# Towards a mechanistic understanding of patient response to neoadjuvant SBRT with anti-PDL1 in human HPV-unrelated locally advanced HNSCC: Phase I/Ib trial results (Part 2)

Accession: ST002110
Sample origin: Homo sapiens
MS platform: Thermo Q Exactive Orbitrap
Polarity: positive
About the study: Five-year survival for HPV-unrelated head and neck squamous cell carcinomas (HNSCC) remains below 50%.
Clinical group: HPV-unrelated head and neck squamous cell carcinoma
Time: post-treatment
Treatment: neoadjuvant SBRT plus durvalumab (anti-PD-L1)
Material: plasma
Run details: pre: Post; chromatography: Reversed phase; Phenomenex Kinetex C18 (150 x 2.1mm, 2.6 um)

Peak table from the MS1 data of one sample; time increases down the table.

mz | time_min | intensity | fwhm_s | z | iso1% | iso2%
346.009 | 1.81 | 2.2e5 | 4 | - | - | -
257.167 | 1.81 | 2.0e5 | 2 | - | - | -
100.513 | 1.81 | 1.5e5 | 2 | - | - | -
137.987 | 1.81 | 1.0e5 | 3 | - | - | -
200.972 | 1.81 | 9.3e4 | 2 | - | - | -
151.075 | 1.81 | 9.2e4 | 2 | - | - | -
227.010 | 1.81 | 3.5e5 | 3 | - | - | -
174.957 | 1.81 | 3.5e5 | 3 | - | - | -
102.034 | 1.81 | 3.4e5 | 5 | - | - | -
201.112 | 1.81 | 3.3e5 | 2 | - | - | -
204.123 | 1.81 | 2.8e5 | 1 | - | - | -
89.507 | 1.81 | 2.7e5 | 9 | - | - | -
196.017 | 1.81 | 2.5e5 | 4 | - | - | -
430.300 | 1.81 | 2.1e5 | 2 | - | - | -
207.101 | 1.81 | 2.1e5 | 2 | - | - | -
109.022 | 1.81 | 1.9e5 | 3 | - | - | -
228.007 | 1.81 | 1.8e5 | 3 | - | - | -
172.975 | 1.81 | 1.7e5 | 4 | - | - | -
140.991 | 1.81 | 1.4e5 | 3 | - | - | -
195.101 | 1.81 | 1.4e5 | 2 | - | - | -
161.096 | 1.81 | 1.4e5 | 1 | - | - | -
209.078 | 1.81 | 1.3e5 | 1 | - | - | -
124.956 | 1.81 | 1.2e5 | 3 | - | - | -
224.011 | 1.81 | 1.2e5 | 3 | - | - | -
141.959 | 1.81 | 1.2e5 | 3 | - | - | -
108.023 | 1.81 | 1.1e5 | 3 | - | - | -
183.101 | 1.81 | 9.9e4 | 6 | - | - | -
143.959 | 1.81 | 8.7e4 | 2 | - | - | -
257.138 | 1.81 | 7.3e4 | 3 | - | - | -
122.096 | 1.82 | 5.3e5 | 2 | - | - | -
183.010 | 1.82 | 4.7e5 | 4 | - | - | -
215.983 | 1.82 | 4.7e5 | 3 | - | - | -
226.012 | 1.82 | 3.9e5 | 3 | - | - | -
221.128 | 1.82 | 3.9e5 | 1 | - | - | -
155.118 | 1.82 | 3.6e5 | 2 | - | - | -
240.180 | 1.82 | 3.2e5 | 2 | - | - | -
134.060 | 1.82 | 2.9e5 | 2 | - | - | -
332.243 | 1.82 | 2.6e5 | 1 | - | - | -
217.979 | 1.82 | 2.5e5 | 3 | - | - | -
183.020 | 1.82 | 2.3e5 | 3 | - | - | -
172.956 | 1.82 | 2.2e5 | 3 | - | - | -
218.978 | 1.82 | 2.1e5 | 4 | - | - | -
181.988 | 1.82 | 2.1e5 | 3 | - | - | -
311.232 | 1.82 | 2.0e5 | 1 | - | - | -
211.144 | 1.82 | 2.0e5 | 2 | - | - | -
143.981 | 1.82 | 1.9e5 | 3 | - | - | -
184.133 | 1.82 | 1.8e5 | 2 | - | - | -
178.991 | 1.82 | 1.7e5 | 3 | - | - | -
144.957 | 1.82 | 1.7e5 | 3 | - | - | -
213.983 | 1.82 | 1.7e5 | 3 | - | - | -
138.995 | 1.82 | 1.5e5 | 3 | - | - | -
117.959 | 1.82 | 1.4e5 | 3 | - | - | -
167.013 | 1.82 | 1.3e5 | 3 | - | - | -
126.972 | 1.82 | 1.3e5 | 4 | - | - | -
227.175 | 1.82 | 1.3e5 | 1 | - | - | -
98.961 | 1.82 | 1.3e5 | 4 | - | - | -
182.022 | 1.82 | 1.2e5 | 2 | - | - | -
152.995 | 1.82 | 1.2e5 | 3 | - | - | -
150.996 | 1.82 | 1.1e5 | 2 | - | - | -
128.951 | 1.82 | 1.1e5 | 3 | - | - | -
130.522 | 1.82 | 1.1e5 | 4 | - | - | -
188.978 | 1.82 | 1.0e5 | 2 | - | - | -
123.040 | 1.82 | 1.0e5 | 3 | - | - | -
202.144 | 1.82 | 9.5e4 | 2 | - | - | -
237.020 | 1.82 | 8.1e4 | 2 | - | - | -
165.983 | 1.82 | 7.8e4 | 2 | - | - | -
171.034 | 1.82 | 7.6e4 | 2 | - | - | -
199.988 | 1.82 | 7.5e4 | 3 | - | - | -
141.989 | 1.82 | 6.3e4 | 2 | - | - | -
137.096 | 1.82 | 4.3e5 | 2 | - | - | -
256.169 | 1.82 | 3.5e5 | 1 | - | - | -
272.164 | 1.82 | 2.4e5 | 1 | - | - | -
91.505 | 1.82 | 2.3e5 | 8 | - | - | -
110.522 | 1.82 | 2.1e5 | 3 | - | - | -
190.979 | 1.82 | 2.0e5 | 3 | - | - | -
242.982 | 1.82 | 1.9e5 | 3 | - | - | -
127.112 | 1.82 | 1.8e5 | 3 | - | - | -
119.086 | 1.82 | 1.6e5 | 2 | - | - | -
299.148 | 1.82 | 9.1e4 | 6 | - | - | -
67.054 | 1.82 | 7.9e4 | 3 | - | - | -
312.216 | 1.83 | 2.6e5 | 2 | - | - | -
185.115 | 1.83 | 1.7e5 | 2 | - | - | -
186.221 | 1.83 | 1.6e5 | 1 | - | - | -
116.524 | 1.83 | 1.2e5 | 6 | - | - | -
98.014 | 1.83 | 1.1e5 | 6 | - | - | -
398.326 | 1.83 | 1.0e5 | 2 | - | - | -
273.169 | 1.84 | 4.0e5 | 2 | - | - | -
160.983 | 1.84 | 1.7e5 | 4 | - | - | -
271.165 | 1.84 | 1.6e5 | 2 | - | - | -
192.976 | 1.84 | 1.1e5 | 3 | - | - | -
158.992 | 1.84 | 1.1e5 | 4 | - | - | -
166.991 | 1.84 | 7.5e4 | 3 | - | - | -
198.017 | 1.84 | 3.6e5 | 8 | - | - | -
180.102 | 1.84 | 3.0e5 | 1 | - | - | -
365.241 | 1.84 | 2.2e5 | 1 | - | - | -
200.070 | 1.84 | 1.9e5 | 2 | - | - | -
259.117 | 1.84 | 1.8e5 | 1 | - | - | -
400.290 | 1.84 | 1.6e5 | 1 | - | - | -
251.185 | 1.84 | 1.6e5 | 1 | - | - | -
356.264 | 1.84 | 1.6e5 | 1 | - | - | -
444.316 | 1.84 | 1.6e5 | 1 | - | - | -
636.758 | 1.84 | 1.5e5 | 4 | - | - | -
88.076 | 1.84 | 1.3e5 | 6 | - | - | -
69.069 | 1.84 | 1.3e5 | 3 | - | - | -
193.122 | 1.84 | 1.2e5 | 2 | - | - | -
271.154 | 1.84 | 1.2e5 | 3 | - | - | -
659.834 | 1.84 | 1.1e5 | 2 | - | - | -
182.012 | 1.84 | 1.0e5 | 3 | - | - | -
302.232 | 1.84 | 9.9e4 | 1 | - | - | -
632.806 | 1.84 | 9.2e4 | 4 | - | - | -
112.967 | 1.84 | 7.4e4 | 2 | - | - | -
194.975 | 1.84 | 7.0e4 | 2 | - | - | -
91.054 | 1.84 | 6.8e4 | 2 | - | - | -
169.133 | 1.84 | 6.7e4 | 2 | - | - | -
113.071 | 1.84 | 6.3e4 | 2 | - | - | -
560.306 | 1.85 | 3.0e5 | 2 | - | - | -
85.065 | 1.85 | 2.2e5 | 2 | - | - | -
165.091 | 1.85 | 1.9e5 | 2 | - | - | -
214.143 | 1.85 | 1.3e5 | 2 | - | - | -
614.776 | 1.85 | 1.2e5 | 7 | - | - | -
323.034 | 1.85 | 1.0e5 | 2 | - | - | -
532.368 | 1.85 | 9.9e4 | 1 | - | - | -
210.128 | 1.85 | 9.6e4 | 6 | - | - | -
135.080 | 1.85 | 9.4e4 | 5 | - | - | -
103.050 | 1.85 | 8.8e4 | 7 | - | - | -
86.060 | 1.85 | 6.6e4 | 9 | - | - | -
585.270 | 1.85 | 5.1e5 | 2 | 1 | 32 | -
186.059 | 1.85 | 3.7e5 | 3 | - | - | -
137.132 | 1.85 | 3.4e5 | 3 | - | - | -
186.558 | 1.85 | 3.4e5 | 3 | - | - | -
244.011 | 1.85 | 3.1e5 | 3 | - | - | -
198.149 | 1.85 | 2.9e5 | 1 | - | - | -
526.183 | 1.85 | 2.7e5 | 2 | - | - | -
81.045 | 1.85 | 2.7e5 | 8 | - | - | -
166.045 | 1.85 | 2.6e5 | 2 | - | - | -
557.165 | 1.85 | 2.6e5 | 1 | - | - | -
299.127 | 1.85 | 2.5e5 | 1 | - | - | -
225.112 | 1.85 | 2.1e5 | 3 | - | - | -
177.054 | 1.85 | 2.0e5 | 2 | - | - | -
170.081 | 1.85 | 1.9e5 | 2 | - | - | -
559.162 | 1.85 | 1.7e5 | 2 | - | - | -
242.011 | 1.85 | 1.6e5 | 2 | - | - | -
326.032 | 1.85 | 1.5e5 | 2 | - | - | -
164.546 | 1.85 | 1.5e5 | 3 | - | - | -
358.258 | 1.85 | 1.4e5 | 1 | - | - | -
136.076 | 1.85 | 1.4e5 | 7 | - | - | -
182.558 | 1.85 | 1.3e5 | 2 | - | - | -
489.227 | 1.85 | 1.3e5 | 1 | - | - | -
528.182 | 1.85 | 1.3e5 | 2 | - | - | -
290.055 | 1.85 | 1.2e5 | 2 | - | - | -
289.057 | 1.85 | 1.2e5 | 2 | - | - | -
349.237 | 1.85 | 1.2e5 | 1 | - | - | -
473.318 | 1.85 | 1.1e5 | 2 | - | - | -
171.100 | 1.85 | 1.1e5 | 5 | - | - | -
238.145 | 1.85 | 9.8e4 | 2 | - | - | -
334.185 | 1.85 | 9.3e4 | 3 | - | - | -
84.052 | 1.85 | 8.8e4 | 1 | - | - | -
90.055 | 1.85 | 7.7e4 | 6 | - | - | -
102.055 | 1.85 | 7.7e4 | 4 | - | - | -
110.519 | 1.85 | 6.9e4 | 4 | - | - | -
579.391 | 1.85 | 6.8e4 | 1 | - | - | -
98.096 | 1.85 | 5.9e4 | 5 | - | - | -
151.112 | 1.86 | 4.0e5 | 2 | - | - | -
142.086 | 1.86 | 3.7e5 | 2 | - | - | -
514.186 | 1.86 | 3.6e5 | 1 | 1 | 33 | -
513.247 | 1.86 | 3.5e5 | 2 | 1 | 20 | -
169.122 | 1.86 | 2.8e5 | 2 | - | - | -
482.295 | 1.86 | 2.8e5 | 1 | - | - | -
133.101 | 1.86 | 2.2e5 | 2 | - | - | -
287.033 | 1.86 | 2.1e5 | 2 | - | - | -
495.236 | 1.86 | 1.8e5 | 1 | - | - | -
518.193 | 1.86 | 1.8e5 | 1 | - | - | -
277.102 | 1.86 | 1.8e5 | 3 | - | - | -
471.277 | 1.86 | 1.7e5 | 2 | - | - | -
150.128 | 1.86 | 1.6e5 | 8 | - | - | -
286.035 | 1.86 | 1.6e5 | 3 | - | - | -
527.182 | 1.86 | 1.6e5 | 1 | - | - | -
146.117 | 1.86 | 1.6e5 | 2 | - | - | -
525.181 | 1.86 | 1.5e5 | 1 | - | - | -
124.076 | 1.86 | 1.4e5 | 2 | - | - | -
246.006 | 1.86 | 1.4e5 | 2 | - | - | -
336.078 | 1.86 | 1.3e5 | 2 | - | - | -
81.070 | 1.86 | 1.2e5 | 5 | - | - | -
123.117 | 1.86 | 9.9e4 | 3 | - | - | -
252.112 | 1.86 | 9.8e4 | 2 | - | - | -
96.081 | 1.86 | 9.3e4 | 2 | - | - | -
546.253 | 1.86 | 8.2e4 | 1 | - | - | -
338.075 | 1.86 | 6.7e4 | 1 | - | - | -
245.009 | 1.86 | 2.5e5 | 2 | - | - | -
578.140 | 1.86 | 1.2e5 | 2 | - | - | -
205.107 | 1.87 | 4.1e5 | 2 | - | - | -
185.059 | 1.87 | 2.9e5 | 3 | - | - | -
315.143 | 1.87 | 2.6e5 | 2 | - | - | -
622.203 | 1.87 | 2.5e5 | 1 | - | - | -
227.127 | 1.87 | 2.5e5 | 3 | - | - | -
390.071 | 1.87 | 2.4e5 | 1 | - | - | -
335.078 | 1.87 | 2.4e5 | 2 | - | - | -
199.169 | 1.87 | 2.3e5 | 2 | - | - | -
371.110 | 1.87 | 2.0e5 | 2 | - | - | -
389.073 | 1.87 | 1.7e5 | 1 | - | - | -
